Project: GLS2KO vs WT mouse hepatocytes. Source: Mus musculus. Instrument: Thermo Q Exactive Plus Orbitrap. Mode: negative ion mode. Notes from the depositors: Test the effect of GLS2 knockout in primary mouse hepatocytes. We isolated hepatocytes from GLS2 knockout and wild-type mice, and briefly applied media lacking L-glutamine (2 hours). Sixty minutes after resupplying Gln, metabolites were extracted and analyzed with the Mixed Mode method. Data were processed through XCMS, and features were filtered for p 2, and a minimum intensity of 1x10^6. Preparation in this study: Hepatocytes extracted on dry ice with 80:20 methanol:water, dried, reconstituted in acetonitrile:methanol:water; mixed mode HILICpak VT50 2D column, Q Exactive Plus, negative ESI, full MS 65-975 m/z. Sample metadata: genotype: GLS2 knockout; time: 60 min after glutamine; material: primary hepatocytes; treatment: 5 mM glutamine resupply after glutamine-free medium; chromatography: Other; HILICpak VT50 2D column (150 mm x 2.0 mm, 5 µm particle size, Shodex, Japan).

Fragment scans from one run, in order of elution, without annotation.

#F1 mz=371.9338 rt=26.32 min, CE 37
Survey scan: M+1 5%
abundant at m/z 126.9054.

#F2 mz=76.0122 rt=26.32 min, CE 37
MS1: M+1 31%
abundant at m/z 76.0123.
less abundant at m/z 57.8125 / 72.5973 / 73.2640.

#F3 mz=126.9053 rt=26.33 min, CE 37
abundant at m/z 126.9053.

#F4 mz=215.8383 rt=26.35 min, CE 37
abundant at m/z 126.9054 / 215.8383.
low abundance at m/z 160.9460 / 174.8924.

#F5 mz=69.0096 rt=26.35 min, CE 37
abundant at m/z 50.0619 / 50.1133 / 50.2238 / 50.4414 / 51.2648 / 53.6673 / 54.7041 / 54.7508 / 55.2824 / 55.3445 / 56.5814 / 59.5274 / 60.8928 / 60.8989 / 62.1805 / 62.4049 / 63.2280 / 63.8979 / 63.9719 / 66.3837 / 69.0094.

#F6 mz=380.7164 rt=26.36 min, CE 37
abundant at m/z 126.9052.
less abundant at m/z 380.7158.

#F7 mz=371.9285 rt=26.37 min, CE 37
abundant at m/z 126.9053.

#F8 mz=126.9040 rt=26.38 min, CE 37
abundant at m/z 126.9053.

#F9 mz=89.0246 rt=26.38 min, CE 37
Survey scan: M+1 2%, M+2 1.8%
abundant at m/z 72.3966 / 73.1307 / 86.0578 / 89.0246.

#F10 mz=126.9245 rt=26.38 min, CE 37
abundant at m/z 126.9053.
low abundance at m/z 127.0517.

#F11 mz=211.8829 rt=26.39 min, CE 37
abundant at m/z 126.9054.
low abundance at m/z 78.9594 / 211.8828.

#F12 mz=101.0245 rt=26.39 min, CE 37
abundant at m/z 84.9514.

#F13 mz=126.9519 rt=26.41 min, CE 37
abundant at m/z 126.9054.
low abundance at m/z 127.0496.

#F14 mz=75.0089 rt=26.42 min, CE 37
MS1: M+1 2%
abundant at m/z 75.0089.
low abundance at m/z 72.9932.

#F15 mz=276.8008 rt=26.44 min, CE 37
abundant at m/z 126.9054 / 276.8000.

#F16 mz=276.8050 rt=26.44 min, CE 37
abundant at m/z 126.9054.

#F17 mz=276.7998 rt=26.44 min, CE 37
abundant at m/z 126.9052 / 276.8000.

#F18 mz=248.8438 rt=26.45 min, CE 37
abundant at m/z 98.9493.
less abundant at m/z 126.9054 / 248.8440.

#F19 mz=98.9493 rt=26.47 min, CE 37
abundant at m/z 98.9493.
low abundance at m/z 82.9544.

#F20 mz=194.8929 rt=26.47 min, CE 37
abundant at m/z 126.9054.

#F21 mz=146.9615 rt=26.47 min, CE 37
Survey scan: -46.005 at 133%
abundant at m/z 83.2288 / 85.7760 / 133.7379.

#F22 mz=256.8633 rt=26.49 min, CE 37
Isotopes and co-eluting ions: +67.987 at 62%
abundant at m/z 126.9054.
low abundance at m/z 72.5095 / 83.3339 / 127.9457 / 225.6895 / 248.3978.

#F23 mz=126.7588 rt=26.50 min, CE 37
abundant at m/z 126.9053.

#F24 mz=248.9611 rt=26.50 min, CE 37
abundant at m/z 98.9493.
less abundant at m/z 126.9053.

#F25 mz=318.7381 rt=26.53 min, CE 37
abundant at m/z 318.7385.
less abundant at m/z 126.9058.
low abundance at m/z 151.1970 / 208.9808 / 314.3602.

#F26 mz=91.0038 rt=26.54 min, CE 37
abundant at m/z 55.6213 / 72.3945.

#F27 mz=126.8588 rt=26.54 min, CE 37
abundant at m/z 126.9053.
low abundance at m/z 127.0495.

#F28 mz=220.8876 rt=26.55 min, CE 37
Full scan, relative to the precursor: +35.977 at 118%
abundant at m/z 98.9493.
low abundance at m/z 50.5073 / 56.7055 / 61.6614 / 66.9454 / 100.7492 / 128.9242 / 204.7379.

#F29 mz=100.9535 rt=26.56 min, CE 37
abundant at m/z 84.9513.

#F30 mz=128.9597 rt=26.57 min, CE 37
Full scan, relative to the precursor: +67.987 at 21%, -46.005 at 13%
abundant at m/z 72.0928 / 77.0473.
less abundant at m/z 74.8750 / 88.9404.

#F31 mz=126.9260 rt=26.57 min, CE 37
abundant at m/z 126.9053.
low abundance at m/z 127.0515.

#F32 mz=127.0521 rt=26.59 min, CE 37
abundant at m/z 126.9052.

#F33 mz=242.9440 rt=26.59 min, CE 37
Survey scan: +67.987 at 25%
abundant at m/z 146.9619 / 174.9567.
less abundant at m/z 70.9885 / 70.9925 / 118.9665.
low abundance at m/z 57.0743 / 103.0228.

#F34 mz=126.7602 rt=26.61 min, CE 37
abundant at m/z 126.9052.
low abundance at m/z 127.0488.

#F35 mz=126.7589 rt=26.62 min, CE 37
abundant at m/z 126.9052.

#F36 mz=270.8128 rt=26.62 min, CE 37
abundant at m/z 126.9054.
low abundance at m/z 75.6327 / 260.7846.

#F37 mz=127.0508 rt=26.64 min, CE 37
abundant at m/z 126.9053.
low abundance at m/z 127.0519.

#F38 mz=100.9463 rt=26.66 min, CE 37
abundant at m/z 100.9461.
low abundance at m/z 84.9513.

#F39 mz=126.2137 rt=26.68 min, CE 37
abundant at m/z 126.2124.
less abundant at m/z 63.1835.

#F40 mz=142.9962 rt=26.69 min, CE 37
abundant at m/z 71.3663 / 75.0087.
less abundant at m/z 60.8440 / 63.5587 / 66.7229 / 71.3628 / 86.6307 / 97.3827 / 99.3389.

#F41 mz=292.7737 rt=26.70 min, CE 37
abundant at m/z 126.9053.
less abundant at m/z 292.7743.
low abundance at m/z 73.9582.

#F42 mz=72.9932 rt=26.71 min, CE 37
abundant at m/z 57.7319 / 62.8964.

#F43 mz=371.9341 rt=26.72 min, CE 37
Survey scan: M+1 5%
abundant at m/z 126.9053.

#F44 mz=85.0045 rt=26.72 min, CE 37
abundant at m/z 71.1934.
less abundant at m/z 66.7333 / 85.0045.

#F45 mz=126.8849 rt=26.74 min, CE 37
abundant at m/z 126.9052.

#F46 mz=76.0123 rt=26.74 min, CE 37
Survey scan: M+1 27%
abundant at m/z 71.0516 / 76.0123.
less abundant at m/z 50.3206 / 57.7003.

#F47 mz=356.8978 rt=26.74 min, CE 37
abundant at m/z 126.9052.
low abundance at m/z 57.7987 / 63.7774 / 86.8576 / 95.4011 / 236.3798.

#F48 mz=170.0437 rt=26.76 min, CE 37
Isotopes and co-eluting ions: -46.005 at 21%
abundant at m/z 102.0563.
low abundance at m/z 50.3840 / 50.5973 / 57.5024 / 76.9447 / 83.9470 / 88.7245.

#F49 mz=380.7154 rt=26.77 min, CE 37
abundant at m/z 126.9054.
less abundant at m/z 380.7158.

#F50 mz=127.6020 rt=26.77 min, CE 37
abundant at m/z 70.8296 / 72.1415 / 76.7901.

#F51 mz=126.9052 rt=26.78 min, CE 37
abundant at m/z 126.9053.

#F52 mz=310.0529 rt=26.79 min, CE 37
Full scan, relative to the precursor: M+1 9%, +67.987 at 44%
abundant at m/z 99.8678 / 102.0565 / 126.9049 / 170.0440 / 174.0779.
less abundant at m/z 275.9597 / 275.9872.

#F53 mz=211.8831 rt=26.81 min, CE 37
abundant at m/z 126.9054.
low abundance at m/z 71.5458 / 211.8826.

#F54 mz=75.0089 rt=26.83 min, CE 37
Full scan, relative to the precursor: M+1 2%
abundant at m/z 75.0089.
low abundance at m/z 72.3939 / 72.9933.

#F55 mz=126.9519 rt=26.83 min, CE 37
abundant at m/z 126.9053.
low abundance at m/z 127.0488.

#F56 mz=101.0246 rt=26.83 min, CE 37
abundant at m/z 84.9514.

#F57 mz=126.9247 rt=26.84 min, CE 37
abundant at m/z 126.9054.
low abundance at m/z 127.0492.

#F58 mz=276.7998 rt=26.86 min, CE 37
abundant at m/z 126.9053 / 276.7999.

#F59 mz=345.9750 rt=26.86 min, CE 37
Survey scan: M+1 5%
abundant at m/z 100.9463 / 108.0530.
less abundant at m/z 78.9592 / 239.2010 / 302.0356.

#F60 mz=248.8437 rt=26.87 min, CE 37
abundant at m/z 98.9491.
less abundant at m/z 126.9052 / 248.8439.

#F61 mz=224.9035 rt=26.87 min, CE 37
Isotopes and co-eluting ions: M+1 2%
abundant at m/z 126.9054.

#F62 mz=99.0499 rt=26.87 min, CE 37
abundant at m/z 82.9544.

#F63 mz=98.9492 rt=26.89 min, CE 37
abundant at m/z 98.9493.
low abundance at m/z 82.9543.
